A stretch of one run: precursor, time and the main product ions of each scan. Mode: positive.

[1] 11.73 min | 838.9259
#m/z Abundance
226.9522 100
702.8621 64
362.9239 49
430.9150 40
566.8920 37
770.8524 19
294.9396 18
771.4865 12
158.9596 12
453.3115 11
567.8940 11
409.2093 11
836.6348 11
245.9464 10

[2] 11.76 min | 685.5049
#m/z Abundance
683.4315 100
150.1254 77
650.4107 18
158.9674 16
498.9360 16
567.8676 16
372.2191 15
305.1615 14
345.0283 14
545.3719 14
553.6328 14
603.6019 14
682.1638 13
284.2621 13

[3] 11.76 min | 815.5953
#m/z Abundance
150.1271 100
226.9509 30
151.1306 26
362.9259 12
135.1027 12
158.9640 11
430.9118 9
812.5326 9
269.9927 8
760.9239 8
243.9437 8
431.2919 8
198.9764 8
813.7010 8

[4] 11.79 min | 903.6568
#m/z Abundance
520.2450 100
226.9492 89
606.2802 72
362.9270 48
521.2452 48
519.2270 44
460.2127 40
634.8841 37
245.0988 34
575.2598 33
492.2443 33
770.8431 31
607.2805 31
548.2846 30

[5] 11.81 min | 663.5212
#m/z Abundance
495.2646 100
383.1403 51
439.2059 51
440.2059 51
551.3300 39
607.3872 38
496.2703 24
608.3961 23
158.9649 21
362.9260 19
130.1591 18
384.1505 18
252.8749 16
311.2885 15

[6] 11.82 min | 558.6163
#m/z Abundance
226.9476 100
430.9194 68
489.2576 68
493.4169 62
526.3343 60
357.1636 58
555.3028 52
555.8863 52
126.0668 51
148.9346 51
231.0828 50
282.9614 50
555.8441 50
556.3298 50

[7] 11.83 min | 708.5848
#m/z Abundance
495.2657 100
551.3288 54
663.4543 50
496.2690 32
664.4552 31
439.2038 20
552.3313 18
607.3897 17
440.2048 10
608.3939 7
497.2738 7
383.1409 6
226.9507 5
665.4620 5

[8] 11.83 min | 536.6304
#m/z Abundance
265.9616 100
367.1265 97
368.1299 83
285.2961 80
284.2927 58
534.6097 53
326.3502 52
533.3110 52
534.3661 52
129.9904 49
200.9487 48
400.9106 48
472.8917 48
242.2494 45

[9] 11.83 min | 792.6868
#m/z Abundance
130.1590 100
136.1111 72
463.2711 20
226.9488 14
727.4669 12
131.1625 11
685.4268 9
320.8613 9
130.0751 9
663.4406 8
362.9521 7
300.9685 7
515.8961 7
723.9537 7

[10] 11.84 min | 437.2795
#m/z Abundance
371.1607 100
232.9804 77
184.8861 67
252.8718 64
367.2294 64
265.9598 61
301.0007 57
431.9281 54
434.2927 51
435.1748 49
435.2202 47

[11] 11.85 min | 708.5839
#m/z Abundance
495.2657 100
663.4525 66
551.3275 48
439.2024 27
664.4556 25
496.2674 22
552.3286 17
607.3883 15
665.4590 9
440.2049 9
608.3920 7
383.1399 6
497.2711 5

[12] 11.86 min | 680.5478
#m/z Abundance
663.4510 100
495.2652 97
664.4549 53
551.3263 31
496.2671 26
439.2050 24
552.3307 12
383.1356 11
607.3876 11
497.2635 8
363.1723 8
677.4744 7
440.2043 7
441.2107 6

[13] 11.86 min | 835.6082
#m/z Abundance
173.0783 100
226.9508 40
174.0798 19
702.8664 15
175.1234 14
634.8754 13
770.8473 12
686.4316 12
685.4323 11
566.8882 11
176.1436 9
430.9124 8
499.9009 8
498.9006 7

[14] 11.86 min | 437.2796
#m/z Abundance
371.1634 100
90.9821 72
195.1245 72
173.0787 66
149.1292 59
322.2246 59
247.9881 56
320.2238 56
371.0452 56
233.1203 53
434.2557 51
435.1643 48
221.9790 46
350.1850 46

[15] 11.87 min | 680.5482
#m/z Abundance
495.2644 100
663.4523 89
664.4564 58
496.2675 45
439.2001 41
551.3266 38
552.3322 15
665.4584 13
497.2731 10
607.3893 10
614.3614 9
226.9483 8
440.2032 8
678.4872 7

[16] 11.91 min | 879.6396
#m/z Abundance
217.1051 100
226.9511 17
471.1002 13
218.1068 10
158.9611 8
473.0998 7
498.9031 7
533.2498 6
200.9495 6
430.9092 6
459.2205 6
347.1097 5
153.0577 5
243.9427 5

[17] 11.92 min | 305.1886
#m/z Abundance
303.1350 100
303.2082 38
268.1980 35
236.1292 31
263.1546 31
213.2384 30
257.9193 30
212.2313 29
303.1821 28
155.1771 27
157.0966 27
301.3470 26
303.0991 19

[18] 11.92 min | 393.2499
#m/z Abundance
172.1118 100
390.1779 74
254.0511 67
136.1127 62
391.3988 58
254.9844 56
265.9607 55
391.2886 55
107.9611 54
149.0202 54
221.0732 51
184.8894 50
142.1563 49
158.9693 49

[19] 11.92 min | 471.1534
#m/z Abundance
469.2531 100
116.0518 96
265.9632 86
469.2910 53
268.9774 46
172.1164 46
141.1285 43
213.0961 43
334.9322 43
384.9653 42
338.1408 39
221.9677 38
383.1714 38
468.4966 37

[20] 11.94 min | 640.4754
#m/z Abundance
283.2606 100
226.9518 99
638.6790 63
638.6166 58
284.2647 48
492.5528 40
265.9662 39
285.2801 39
569.3173 39
583.0815 36
135.0076 35
262.9867 35
430.9086 35
423.8906 35

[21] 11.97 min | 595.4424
#m/z Abundance
525.2871 100
592.4034 50
226.9525 45
282.3153 36
492.5477 34
593.5192 33
254.2782 30
441.3010 29
363.9338 27
280.1296 25
493.2482 24
593.3674 24
107.0692 23
158.9679 23

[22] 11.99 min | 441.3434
#m/z Abundance
438.2411 100
439.2416 69
372.1628 46
371.1657 42
397.4199 35
420.2303 30
189.0133 30
200.9740 28
304.9698 28
199.0772 26
399.2586 26
172.1190 25
262.2505 25
373.1097 25

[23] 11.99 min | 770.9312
#m/z Abundance
226.9501 100
430.9126 32
498.9001 23
158.9636 23
566.8838 21
634.8847 18
362.9246 16
631.9636 9
499.9091 9
227.0113 9
636.8685 9
768.7867 9
294.9339 8
274.8794 8

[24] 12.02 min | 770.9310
#m/z Abundance
226.9509 100
362.9250 40
498.9039 39
430.9143 37
634.8762 34
702.8545 25
566.8889 18
298.9778 14
294.9368 14
371.1831 13
442.2746 12
133.0858 12
679.8761 11
108.0806 11

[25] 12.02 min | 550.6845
#m/z Abundance
481.2592 100
226.9527 99
226.2537 63
298.3438 45
265.9571 39
548.3498 38
492.5512 36
451.7573 36
150.1246 35
349.1803 34
548.5735 34
130.1660 32
284.3022 32
334.2834 32

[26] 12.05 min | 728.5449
#m/z Abundance
685.4341 100
686.4357 78
687.4378 29
226.9516 16
728.5454 13
301.2180 13
725.4480 13
205.0808 10
211.0928 10
685.5825 10
688.4445 9
669.0438 9
162.9432 9
316.1203 9

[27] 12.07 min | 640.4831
#m/z Abundance
226.9496 100
283.2531 89
598.5073 84
121.1030 79
158.9645 79
255.1821 73
638.5307 70
637.6935 67
149.1313 61
166.9784 60
216.9202 56
284.2680 56
309.3357 53
484.5020 52

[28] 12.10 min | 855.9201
#m/z Abundance
226.9511 100
158.9683 24
362.9263 19
379.9181 18
388.8487 14
430.9181 14
217.0784 13
515.8788 13
136.1143 13
315.9784 13
651.8557 12
441.2956 12
189.0130 12
174.9313 11

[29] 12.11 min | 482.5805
#m/z Abundance
441.2962 100
442.2979 83
480.5188 54
282.3169 38
255.2850 37
464.5218 34
254.2819 33
243.9391 28
303.1088 24
243.2878 23
209.0414 22
259.2705 22
277.1991 22
150.1312 21

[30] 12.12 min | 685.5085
#m/z Abundance
683.4333 100
150.1245 32
226.9559 29
362.9224 17
682.6476 14
331.2253 13
175.9482 12
681.5519 12
447.9088 11
496.2521 11
644.9680 11
430.9878 11
509.2802 11
625.5394 11

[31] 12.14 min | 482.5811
#m/z Abundance
480.5650 100
441.2954 92
480.5163 75
255.2894 70
441.3596 50
442.2979 50
265.9584 42
465.5258 41
296.0963 40
418.9240 40
254.2839 38
415.2422 38
417.1486 37
439.2809 37

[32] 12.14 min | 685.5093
#m/z Abundance
683.4332 100
226.9512 18
682.6457 12
379.9150 9
158.9668 9
683.5406 9
460.3939 8
380.2292 8
658.5363 8
201.1734 8
362.9206 8
299.0655 8
347.1065 7
401.9411 7

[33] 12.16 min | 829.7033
#m/z Abundance
573.4160 100
574.4139 54
265.9621 50
430.9210 45
158.9624 37
325.0726 34
226.9499 33
279.1840 33
625.8563 30
525.3514 27
827.6450 27
778.5751 26
420.9185 25
556.8633 25

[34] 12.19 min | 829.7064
#m/z Abundance
573.4114 100
226.9512 89
574.4213 73
158.9635 62
383.2155 37
436.2796 30
461.0608 30
524.9365 30
379.9194 28
566.8884 28
311.1224 27
826.7252 27
202.0439 26
279.1904 26

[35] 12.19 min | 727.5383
#m/z Abundance
685.4368 100
686.4329 29
430.9069 16
226.9520 16
265.9606 13
381.2820 10
309.0726 9
725.6141 9
295.9358 9
319.9838 9
324.8932 9
306.1863 8
268.9559 8
285.0664 8

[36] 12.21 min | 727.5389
#m/z Abundance
685.4351 100
226.9500 75
686.4399 64
687.4259 28
243.9351 22
237.1648 21
661.0762 20
430.9254 19
392.9518 19
459.3183 17
725.4536 17
522.6312 17
216.9281 16
341.9355 16

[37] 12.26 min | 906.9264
#m/z Abundance
226.9530 100
903.5594 50
904.5657 43
575.2644 40
661.3050 37
362.9269 33
662.3018 27
702.8626 27
265.9657 20
363.9277 20
634.8740 20
515.2405 19
158.9665 17
567.9061 14

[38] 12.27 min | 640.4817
#m/z Abundance
371.1590 100
226.9548 70
283.2604 70
282.3208 56
571.3302 55
605.4322 55
243.1686 54
436.9373 53
165.0905 48
214.1178 44
173.0827 43
255.0965 40
392.9477 39
455.3224 39

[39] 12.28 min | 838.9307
#m/z Abundance
226.9509 100
702.8660 36
566.8906 30
634.8795 23
158.9624 21
362.9291 21
227.9557 18
498.9067 18
430.9162 15
703.8618 11
493.9398 9
270.9789 8
652.4826 8
203.1024 7

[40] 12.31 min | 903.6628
#m/z Abundance
661.2991 100
575.2641 62
226.9518 48
515.2416 41
662.3059 40
576.2678 30
770.8443 15
663.3025 15
362.9262 14
473.2286 13
577.2699 13
158.9637 12
516.2472 11
498.9011 11

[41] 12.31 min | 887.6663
#m/z Abundance
226.9497 100
828.5441 60
607.2851 58
575.2564 56
885.5813 54
547.2560 42
870.5811 42
430.9096 41
593.2750 41
158.9687 41
455.3106 37
456.3121 37
606.2877 36
515.2390 33

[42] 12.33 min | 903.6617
#m/z Abundance
661.2977 100
575.2629 57
662.3043 42
226.9521 26
576.2671 22
515.2461 20
634.8719 11
520.2465 11
473.2332 11
516.2513 11
660.2924 10
362.9267 10
663.3090 10
871.5319 9

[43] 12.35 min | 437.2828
#m/z Abundance
371.1609 100
435.2308 95
433.9751 77
320.8737 69
300.9684 68
307.1963 65
435.2943 63
417.3287 62
234.9971 56
353.1680 56
395.1520 53
273.0106 51
368.9835 49
435.1324 48

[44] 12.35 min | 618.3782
#m/z Abundance
315.0541 100
333.0661 86
577.2881 83
521.2234 80
579.2848 51
317.0557 40
335.0674 39
522.2260 34
578.2848 33
524.2281 27
523.2242 26
316.0602 20
580.2855 19
299.0227 19

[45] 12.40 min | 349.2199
#m/z Abundance
347.1729 100
347.2098 96
162.9860 83
160.1414 75
263.1337 72
265.9675 68
347.1374 66
173.0781 63
182.9615 61
281.0027 61
257.2663 58
248.1408 55
307.2042 51
344.9532 49

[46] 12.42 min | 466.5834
#m/z Abundance
265.9665 100
226.9491 99
463.2914 78
463.7792 77
107.9667 50
163.0039 39
311.0142 39
423.1513 38
464.1732 37
464.3000 37
463.3761 36
226.2441 35
181.1172 34
261.2200 34

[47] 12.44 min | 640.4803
#m/z Abundance
226.9489 100
261.1267 50
214.1624 42
371.1594 42
401.9663 42
163.0649 41
637.9193 37
441.2990 34
638.6770 32
231.1037 32
310.9791 32
284.2914 31
606.4095 31
160.9703 30

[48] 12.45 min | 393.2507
#m/z Abundance
391.2430 100
391.2016 83
158.9568 50
256.9695 49
350.1912 45
306.1623 44
338.2011 41
390.2400 41
277.0605 39
329.2805 36
326.9341 35
226.9518 28

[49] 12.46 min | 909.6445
#m/z Abundance
226.9517 100
430.9182 27
905.5594 24
634.8782 21
494.5631 20
362.9228 19
566.8915 17
498.9060 13
663.3054 13
577.2595 12
906.8477 12
770.8393 11
838.8450 10
906.5642 10

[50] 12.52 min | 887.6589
#m/z Abundance
226.9503 100
243.9397 52
430.9107 49
827.5244 40
515.2366 33
362.9226 30
467.5273 30
466.5263 29
232.9890 28
885.6851 27
227.9623 27
575.2632 27
719.8579 26
363.9300 25

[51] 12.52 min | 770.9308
#m/z Abundance
226.9501 100
430.9130 34
362.9227 19
498.9014 18
634.8749 13
566.8879 12
158.9628 12
325.0516 8
294.9376 6
270.9714 6
231.9332 5
233.9832 5
461.2965 5
90.9781 5

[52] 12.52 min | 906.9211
#m/z Abundance
226.9490 100
903.5605 40
904.5689 38
566.8896 32
362.9230 29
770.8538 23
634.8731 21
158.9638 19
661.2985 19
430.9130 17
575.2616 15
498.9017 13
516.2483 13
363.9222 13

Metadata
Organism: Cyanobacteria
Mass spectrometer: maXis
Preparation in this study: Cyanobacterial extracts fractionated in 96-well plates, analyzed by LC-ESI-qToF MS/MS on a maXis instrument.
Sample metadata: method: LC-ESI-qToF MS/MS, maXis
Project: Cyanobacteria
